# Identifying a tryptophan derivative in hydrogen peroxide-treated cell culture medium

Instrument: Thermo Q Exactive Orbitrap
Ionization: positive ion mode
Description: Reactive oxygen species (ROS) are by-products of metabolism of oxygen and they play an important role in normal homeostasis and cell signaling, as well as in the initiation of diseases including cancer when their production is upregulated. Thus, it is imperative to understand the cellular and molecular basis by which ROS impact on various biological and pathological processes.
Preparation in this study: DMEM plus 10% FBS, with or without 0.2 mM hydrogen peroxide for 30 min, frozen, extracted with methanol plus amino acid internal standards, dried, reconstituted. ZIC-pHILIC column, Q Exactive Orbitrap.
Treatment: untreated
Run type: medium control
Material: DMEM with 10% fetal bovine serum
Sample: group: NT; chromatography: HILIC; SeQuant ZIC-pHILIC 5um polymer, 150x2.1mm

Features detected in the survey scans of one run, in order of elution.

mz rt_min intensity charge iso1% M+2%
71.0518 9.10 1.0e5 - - -
300.6443 9.10 6.5e4 - - -
74.0728 9.10 6.2e4 - - -
194.0472 9.10 6.1e4 - - -
220.0152 9.10 6.0e4 - - -
75.0878 9.10 5.6e4 - - -
123.0884 9.10 5.5e4 - - -
115.7255 9.10 5.3e4 - - -
75.0642 9.10 5.0e4 - - -
461.6144 9.10 4.2e4 - - -
123.1601 9.10 3.6e4 - - -
904.7637 9.10 3.6e4 - - -
78.2670 9.10 3.3e4 - - -
242.1506 9.10 3.0e4 - - -
88.3562 9.10 2.8e4 - - -
232.1300 9.12 2.6e5 1 14 -
138.0522 9.12 2.0e5 - - -
231.1330 9.12 1.6e5 - - -
241.1537 9.12 1.5e5 - - -
144.0659 9.12 1.0e5 - - -
219.0181 9.12 6.9e4 - - -
195.0443 9.12 6.4e4 - - -
904.7746 9.12 6.0e4 - - -
628.3127 9.12 5.9e4 - - -
243.1606 9.12 5.3e4 - - -
600.2820 9.12 5.2e4 - - -
116.7202 9.12 5.1e4 - - -
98.0604 9.12 4.9e4 - - -
117.4168 9.12 4.2e4 - - -
186.9371 9.12 3.5e4 - - -
328.1543 9.14 3.0e5 1 15 -
157.0967 9.14 1.5e5 - - -
233.1272 9.14 1.4e5 - - -
161.0309 9.14 9.9e4 - - -
221.0893 9.14 6.6e4 - - -
125.0709 9.14 6.5e4 - - -
353.4290 9.14 5.6e4 - - -
117.4193 9.14 4.6e4 - - -
157.0772 9.14 4.4e4 - - -
186.9352 9.14 4.0e4 - - -
115.7277 9.14 3.8e4 - - -
119.9745 9.14 3.3e4 - - -
121.7137 9.14 3.1e4 - - -
116.1385 9.17 3.5e5 - - -
333.1709 9.17 1.5e5 - - -
70.0553 9.17 1.0e5 - - -
124.0411 9.17 9.6e4 - - -
75.0646 9.17 5.7e4 - - -
102.0917 9.17 5.0e4 - - -
279.2511 9.17 4.7e4 - - -
75.0881 9.17 4.1e4 - - -
226.1935 9.17 4.1e4 - - -
226.1060 9.17 4.0e4 - - -
111.4166 9.17 3.8e4 - - -
121.0228 9.17 3.3e4 - - -
78.2673 9.17 3.1e4 - - -
102.0883 9.17 2.9e4 - - -
117.1361 9.19 3.6e5 - - -
122.0107 9.19 2.6e5 - - -
122.1574 9.19 2.2e5 - - -
189.1226 9.19 1.0e5 - - -
163.1103 9.19 9.7e4 - - -
130.1588 9.19 7.7e4 - - -
461.6198 9.19 5.4e4 - - -
328.1604 9.19 4.4e4 - - -
88.3566 9.19 4.2e4 - - -
147.9834 9.19 3.7e4 - - -
222.0133 9.19 3.3e4 - - -
194.1016 9.21 5.6e4 - - -
400.2429 9.21 5.3e4 - - -
98.0717 9.21 4.9e4 - - -
164.9807 9.21 4.8e4 - - -
125.0822 9.23 1.0e5 - - -
266.0753 9.23 6.0e4 - - -
236.1483 9.23 5.9e4 - - -
194.1534 9.23 4.3e4 - - -
256.1068 9.23 4.2e4 - - -
242.0181 9.23 4.0e4 - - -
113.0712 9.23 4.0e4 - - -
202.1796 9.23 3.5e4 - - -
215.2223 9.23 3.4e4 - - -
112.0508 9.26 3.9e4 - - -
176.0910 9.26 3.7e4 - - -
213.1226 9.28 4.4e4 - - -
304.2471 9.28 3.6e4 - - -
364.2681 9.28 3.2e4 - - -
279.2524 9.28 2.9e4 - - -
174.1596 9.31 2.7e5 1 11 -
212.0375 9.31 1.8e5 - - -
192.1554 9.31 1.7e5 - - -
136.1038 9.31 1.4e5 - - -
223.1068 9.31 1.2e5 - - -
194.0838 9.31 7.2e4 - - -
123.0685 9.31 5.8e4 - - -
429.0996 9.31 4.5e4 - - -
327.1291 9.31 4.1e4 - - -
103.9556 9.31 3.7e4 - - -
160.0966 9.31 3.6e4 - - -
301.0921 9.31 3.6e4 - - -
245.0763 9.31 2.8e4 - - -
